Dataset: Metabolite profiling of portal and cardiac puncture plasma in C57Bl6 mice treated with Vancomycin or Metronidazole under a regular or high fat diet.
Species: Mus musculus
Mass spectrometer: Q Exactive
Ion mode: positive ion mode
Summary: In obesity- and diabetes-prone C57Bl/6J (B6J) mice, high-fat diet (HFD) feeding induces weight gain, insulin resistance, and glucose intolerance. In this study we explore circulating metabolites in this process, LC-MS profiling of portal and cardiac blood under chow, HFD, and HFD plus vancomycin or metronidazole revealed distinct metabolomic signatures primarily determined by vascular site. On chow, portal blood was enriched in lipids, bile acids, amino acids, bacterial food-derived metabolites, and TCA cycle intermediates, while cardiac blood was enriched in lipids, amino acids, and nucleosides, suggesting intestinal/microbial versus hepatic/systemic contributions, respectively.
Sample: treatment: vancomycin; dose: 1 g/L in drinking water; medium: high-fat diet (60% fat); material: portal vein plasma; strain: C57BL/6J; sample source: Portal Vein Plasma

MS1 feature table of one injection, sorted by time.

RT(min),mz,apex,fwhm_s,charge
8.94,170.957,1.7e5,11,-
8.94,296.043,1.9e5,7,-
8.95,273.953,1.9e5,8,-
8.95,296.968,1.8e5,9,-
8.95,84.959,1.5e6,6,-
8.95,243.181,7.7e5,4,-
8.95,146.979,1.7e5,8,-
8.96,185.022,1.2e6,11,1
8.96,118.085,9.6e5,3,-
8.96,111.039,4.5e5,6,-
8.96,193.973,4.3e5,12,-
8.97,208.038,1.1e6,9,-
8.97,243.683,2.2e5,4,-
8.97,176.163,7.2e5,4,-
8.98,173.077,3.8e5,9,1
8.98,138.054,3.0e5,4,1
8.98,127.122,2.8e5,2,-
8.98,117.138,1.9e5,18,-
8.99,341.288,5.4e5,4,1
9.00,119.089,6.7e5,1,-
9.01,102.127,1.0e6,3,-
9.01,606.365,3.9e5,9,2
9.01,245.074,2.2e5,9,-
9.02,156.041,6.1e5,1,-
9.02,650.390,1.2e6,8,2
9.03,127.122,1.3e6,2,1
9.04,102.127,1.0e6,3,-
9.04,102.033,3.3e5,6,-
9.05,118.080,1.8e6,6,-
9.05,84.080,2.1e5,5,-
9.06,651.393,3.2e5,7,-
9.06,156.041,1.5e6,8,-
9.08,141.071,4.7e5,6,-
9.08,258.142,2.3e5,3,-
9.08,273.119,6.3e5,3,-
9.08,90.054,2.3e5,2,-
9.08,129.978,1.8e5,2,-
9.09,136.021,2.2e5,2,-
9.09,202.037,1.8e5,3,-
9.09,159.976,1.7e5,2,-
9.09,115.122,2.4e5,45,-
9.10,629.380,2.0e5,3,-
9.10,80.024,1.6e5,2,-
9.11,100.075,2.5e5,26,-
9.11,294.211,5.5e5,3,-
9.11,122.546,3.4e5,11,-
9.12,173.091,1.8e5,3,-
9.13,276.201,2.1e6,4,1
9.14,143.153,5.3e5,109,-
9.14,104.106,3.5e5,21,-
9.14,673.405,2.9e5,8,1
9.15,672.403,9.6e5,9,2
9.15,141.113,2.9e5,4,-
9.15,628.879,2.6e5,8,-
9.15,102.127,1.0e6,6,1
9.16,159.123,1.4e6,5,1
9.16,239.147,2.2e5,218,-
9.17,278.216,3.4e5,4,1
9.18,217.103,1.7e5,105,-
9.18,214.084,1.9e5,2,-
9.19,243.181,2.1e5,4,2
9.20,296.043,1.7e5,9,-
9.21,229.117,3.2e5,6,1
9.23,112.086,3.3e5,1,-
9.25,241.029,8.1e5,5,-
9.25,174.134,2.8e5,4,-
9.25,276.099,1.9e5,5,1
9.25,102.127,1.0e6,8,-
9.26,217.153,1.5e5,4,1
9.26,650.892,2.8e5,10,-
9.27,140.606,7.4e5,3,-
9.27,694.415,6.9e5,8,-
9.27,279.202,4.7e5,4,-
9.27,110.581,1.6e5,4,-
9.28,112.086,2.0e6,4,1
9.28,140.603,1.6e5,4,-
9.28,292.196,2.6e6,5,1
9.28,694.917,4.9e5,9,-
9.28,695.418,1.9e5,8,-
9.29,197.100,6.8e5,4,-
9.30,349.228,5.0e5,3,1
9.30,130.097,2.6e5,5,-
9.30,195.122,7.3e5,458,-
9.30,176.115,6.7e5,5,1
9.31,469.291,1.9e5,8,-
9.31,144.101,1.8e5,4,-
9.31,163.132,7.4e5,11,-
9.32,112.086,8.6e5,2,-
9.32,287.140,5.2e5,3,1
9.32,468.956,3.0e5,8,-
9.32,189.133,2.3e5,4,1
9.33,110.071,5.7e5,2,-
9.34,162.111,1.2e6,2,-
9.34,240.027,1.6e5,6,-
9.36,178.058,1.2e6,7,1
9.36,110.071,5.7e5,5,1
9.36,157.073,1.8e5,7,1
9.36,84.959,4.6e5,2,-
9.37,116.070,3.9e5,2,-
9.39,102.127,1.0e6,12,-
9.39,214.084,1.8e5,3,-
9.39,148.042,4.7e5,4,-
9.39,716.428,4.3e5,8,2
9.39,245.074,2.3e5,189,-
9.39,140.067,1.8e5,9,-
9.40,162.111,9.1e5,14,-
9.42,84.959,4.2e5,4,-
9.42,115.086,1.0e6,2,1
9.42,212.102,4.3e5,4,-
9.42,483.632,3.5e5,8,3
9.43,89.107,5.0e5,1,-
9.43,134.100,4.3e5,4,-
9.43,155.078,5.3e5,3,-
9.43,70.065,1.7e5,4,-
9.44,167.012,2.5e6,5,-
9.45,72.080,7.2e5,2,-
9.46,84.959,3.6e5,2,-
9.46,163.143,3.4e5,4,1
9.46,145.133,2.3e5,4,1
9.46,89.107,1.1e6,4,-
9.48,72.080,7.6e5,2,-
9.49,84.959,3.6e5,8,-
9.49,84.080,2.5e5,1,-
9.50,118.086,1.6e6,1,-
9.50,221.148,2.6e5,3,-
9.50,694.917,2.0e5,10,2
9.51,115.086,7.7e5,3,1
9.51,81.017,1.9e5,53,-
9.51,291.010,1.9e5,4,-
9.52,167.012,2.0e6,7,-
9.52,129.101,1.3e6,2,1
9.52,132.076,5.3e5,6,1
9.52,149.116,4.0e5,4,-
9.52,694.415,3.0e5,10,-
9.52,738.441,2.9e5,8,2
9.53,191.076,4.0e5,5,1
9.53,185.068,2.9e5,5,-
9.53,101.107,1.7e5,3,-
9.54,84.080,1.5e6,2,1
9.54,129.101,1.4e6,1,1
9.54,498.307,4.2e5,7,-
9.54,231.064,4.2e5,4,-
9.54,163.132,7.3e5,25,-
9.54,100.075,2.1e5,27,-
9.55,84.080,1.4e6,2,1
9.55,170.091,4.3e5,6,-
9.55,498.641,4.3e5,6,3
9.55,226.115,3.5e5,4,-
9.56,204.133,6.8e5,5,1
9.58,116.070,8.3e5,2,-
9.59,102.127,9.9e5,22,-
9.59,188.127,1.6e6,8,1
9.59,126.102,8.4e5,1,-
9.62,84.959,3.0e5,2,-
9.63,109.075,2.5e5,2,-
9.63,171.148,5.7e5,9,-
9.64,75.099,3.5e5,2,-
9.65,167.012,1.8e6,4,-
9.65,109.075,3.5e5,3,1
9.65,716.429,1.9e5,11,2
9.65,84.959,3.1e5,6,-
9.66,191.138,2.0e5,4,-
9.66,513.651,1.7e5,7,-
9.66,512.982,4.6e5,9,1
9.67,118.086,6.5e5,2,-
9.68,144.101,8.0e5,4,1
9.68,122.071,3.7e5,2,-
9.69,265.110,2.5e6,4,1
9.71,118.086,6.0e5,5,-
9.71,513.317,3.3e5,9,1
9.72,75.099,3.6e5,4,-
9.75,158.026,1.0e6,107,-
9.76,84.959,2.6e5,2,-
9.79,167.012,1.5e6,2,-
9.79,174.159,2.9e5,5,1
9.79,527.658,3.6e5,9,3
9.80,84.959,2.7e5,2,-
9.81,167.012,1.5e6,2,-
9.81,118.086,5.4e5,4,-
9.81,413.128,4.8e5,5,-
9.81,435.110,3.5e5,3,1
9.81,130.086,3.4e5,2,-
9.81,498.641,1.6e5,11,-
9.83,207.068,2.1e5,4,2
9.84,204.146,1.8e5,5,-
9.85,84.959,2.7e5,8,-
9.86,118.085,4.2e5,1,-
9.86,167.012,1.5e6,7,-
9.87,171.148,7.6e5,5,-
9.87,100.075,2.3e5,77,-
9.87,118.086,4.6e5,6,-
9.89,296.043,1.8e5,62,-
9.89,75.099,3.9e5,6,-
9.90,542.333,2.7e5,9,-
9.92,171.148,6.2e5,2,-
9.92,227.112,5.4e5,5,1
9.94,542.668,2.0e5,10,-
9.94,241.153,8.7e5,8,1
9.95,75.099,3.8e5,3,-
9.96,84.959,2.3e5,11,-
9.98,118.086,3.9e5,4,-
9.99,167.012,1.3e6,22,-
10.01,192.073,2.4e5,7,-
10.02,171.148,5.6e5,9,-
10.04,124.086,1.9e5,6,-
10.04,557.342,1.6e5,8,1
10.06,124.086,1.8e5,4,-
10.07,102.127,9.3e5,83,-
10.07,557.007,1.7e5,10,1
10.11,103.122,1.8e5,5,-
10.13,161.128,5.4e5,5,1
10.13,171.148,5.6e5,9,-
10.16,84.959,2.2e5,4,-
10.18,357.210,2.4e5,6,1
10.20,173.077,3.6e5,61,-
10.21,84.959,2.1e5,7,-
10.21,231.169,1.8e5,5,1
10.25,171.148,5.5e5,1,-
10.25,177.122,2.8e5,6,-
10.30,118.086,2.9e5,6,-
10.33,188.114,2.6e5,4,2
10.34,167.012,1.1e6,8,-
10.36,158.026,1.1e6,27,-
10.36,163.132,7.0e5,27,-
10.36,171.148,5.5e5,12,-
10.39,84.959,2.0e5,3,-
10.40,113.107,4.6e5,6,1
10.40,81.017,1.8e5,38,-
10.43,198.123,2.5e5,4,1
10.44,118.085,2.5e5,1,-
10.45,75.099,3.6e5,24,-
10.46,171.148,5.4e5,1,-
10.47,163.132,6.9e5,4,-
10.47,118.085,2.8e5,2,-
10.47,84.959,2.0e5,25,-
10.47,167.012,1.2e6,3,-
10.47,171.148,5.7e5,18,-
10.49,118.086,2.6e5,3,-
10.53,147.112,2.4e5,21,-
10.54,167.012,1.1e6,5,-
10.55,118.086,2.6e5,1,-
10.56,104.106,2.0e5,2,-
10.58,118.086,2.6e5,3,-
10.60,104.106,3.9e5,2,1
10.61,126.054,1.6e5,12,-
10.61,167.012,1.0e6,4,-
10.61,296.064,2.3e5,4,1
10.63,241.128,2.3e6,4,1
10.63,163.132,7.0e5,21,-
10.63,121.068,3.9e5,5,-
10.64,100.111,2.1e5,10,-
10.67,167.012,9.6e5,3,-
10.68,260.195,3.4e5,4,1
10.74,111.039,1.8e5,1,-
10.75,132.101,2.0e5,111,-
10.78,171.148,5.4e5,3,-
10.85,167.012,9.4e5,11,-
10.86,163.132,6.7e5,2,-
10.89,163.132,6.8e5,7,-
10.89,171.148,5.4e5,12,-
10.91,100.111,2.1e5,313,-
10.92,246.179,2.0e6,4,1
10.92,123.594,4.0e5,2,-
10.97,75.099,3.2e5,3,-
10.97,205.154,5.6e5,5,1
11.01,167.012,9.3e5,25,-
11.03,163.132,6.8e5,3,-
11.07,75.100,3.0e5,2,-
11.08,242.640,1.6e6,7,2
11.11,171.148,5.3e5,6,-
11.11,84.959,1.8e5,29,-
11.14,125.986,7.9e5,2,-
11.15,163.132,6.9e5,9,-
11.17,171.148,5.3e5,7,-
11.18,185.076,2.3e5,11,-
11.20,240.179,2.8e5,453,-
11.23,118.086,1.7e5,154,-
11.25,129.101,7.5e5,2,-
11.25,163.132,7.2e5,4,-
11.26,129.101,7.7e5,2,-
11.30,171.148,5.5e5,3,-
11.30,100.075,2.1e5,33,-
11.31,163.132,7.5e5,29,-
11.32,135.101,2.7e5,223,-
11.32,158.026,1.1e6,47,1
11.33,102.127,8.7e5,2,-
11.33,130.086,3.5e5,4,-
11.34,214.646,4.3e5,5,2
11.34,143.154,3.9e5,312,-
11.35,190.156,1.6e5,6,-
11.36,84.959,1.8e5,66,-
11.37,102.127,8.0e5,1,-
11.37,118.064,2.0e5,68,-
11.45,102.127,8.2e5,182,-
11.52,357.247,8.6e5,6,1
11.64,167.012,8.5e5,109,-
11.64,111.039,1.6e5,1,-
11.64,122.546,1.5e5,1,-
11.64,171.148,5.3e5,13,-
11.70,75.099,3.2e5,1,-
11.70,100.075,1.9e5,19,1
11.72,75.099,2.9e5,1,-
11.73,171.148,5.2e5,8,-
11.74,75.099,3.0e5,3,-
11.77,185.128,4.6e5,6,2
11.78,79.021,2.7e6,1,-
11.78,369.247,2.0e5,5,1
11.82,79.021,2.7e6,1,-
11.85,79.021,2.6e6,1,-
11.87,146.164,2.3e6,116,-
11.89,163.132,7.1e5,7,-
11.90,147.168,1.8e5,95,-
11.98,141.958,2.5e5,52,-
11.99,163.132,6.7e5,2,-
12.00,171.148,5.2e5,3,-
12.04,118.064,1.7e5,3,-
12.10,163.132,7.0e5,3,-
12.11,126.054,1.7e5,122,1
12.12,171.148,5.2e5,14,-
12.14,163.132,6.8e5,2,-
12.17,79.021,2.6e6,1,-
12.26,79.021,2.7e6,3,-
12.28,118.064,1.8e5,23,-
12.31,79.021,2.7e6,2,-
12.36,163.132,7.1e5,20,-
12.47,171.148,5.2e5,19,-
12.47,79.021,2.7e6,3,-
12.54,163.132,7.1e5,9,-
12.55,79.021,2.7e6,2,-
12.64,79.021,2.4e6,2,-
12.66,79.021,2.7e6,2,-
12.69,163.132,7.3e5,8,-
12.72,75.099,3.1e5,4,-
12.73,79.021,2.5e6,1,-
12.73,118.064,1.8e5,20,-
12.78,163.132,6.5e5,1,-
12.79,79.021,2.5e6,1,-
12.80,214.077,1.7e5,123,-
12.81,79.021,2.6e6,3,-
12.82,118.064,1.8e5,29,-
12.85,75.099,3.0e5,3,-
12.88,279.684,2.4e5,7,2
12.89,163.132,7.1e5,10,-
12.93,79.021,2.6e6,3,-
12.94,84.959,1.6e5,49,-
12.96,128.070,1.6e5,15,-
12.97,75.099,3.2e5,2,-
12.97,100.075,1.9e5,71,-
12.98,79.021,2.6e6,2,-
13.02,171.148,5.1e5,14,-
13.06,79.021,2.6e6,4,-
13.06,196.153,2.3e5,412,-
13.07,163.132,7.2e5,7,-
13.07,75.100,2.7e5,1,-
13.08,79.021,2.6e6,2,-
13.08,75.099,2.9e5,10,-
13.13,171.148,4.9e5,2,-
13.14,163.132,7.2e5,2,-
13.14,158.026,1.3e6,142,-
13.15,79.021,2.5e6,5,-
13.21,167.012,6.4e5,1,-
13.24,79.021,2.2e6,1,-
13.25,214.099,1.6e5,91,-
13.25,75.099,2.8e5,2,-
13.28,79.021,2.4e6,4,-
13.36,171.148,5.0e5,25,-
13.36,75.099,3.0e5,9,-
13.37,79.021,2.4e6,3,-
13.42,118.064,1.6e5,19,-
13.44,79.021,2.4e6,2,-
13.44,163.132,7.4e5,24,-
13.49,79.021,2.4e6,3,-
13.51,100.075,1.9e5,19,-
13.51,214.078,1.6e5,82,-
13.52,75.099,2.8e5,1,-
13.54,79.021,2.3e6,2,-
13.58,79.021,2.1e6,2,-
13.64,79.021,2.3e6,3,-
13.65,171.148,5.0e5,2,-
13.68,182.984,1.2e6,105,-
13.68,167.012,7.2e5,29,-
13.68,163.132,7.2e5,22,-
13.68,118.064,1.7e5,12,-
13.69,79.021,2.2e6,4,-
13.73,171.148,4.8e5,2,-
13.77,79.021,2.1e6,4,-
13.82,129.101,2.5e5,7,-
13.88,79.021,2.3e6,2,-
13.97,167.012,6.8e5,19,-
14.01,118.064,1.7e5,32,-
14.02,100.075,1.8e5,26,-
14.03,171.148,4.9e5,5,-
14.04,163.132,7.0e5,6,-
14.05,79.021,2.2e6,6,-
14.06,163.132,7.3e5,19,-
14.06,214.077,1.5e5,43,-
14.07,144.981,2.4e5,105,-
14.08,75.099,2.8e5,2,-
14.08,214.099,1.6e5,29,-
14.15,171.148,5.1e5,7,-
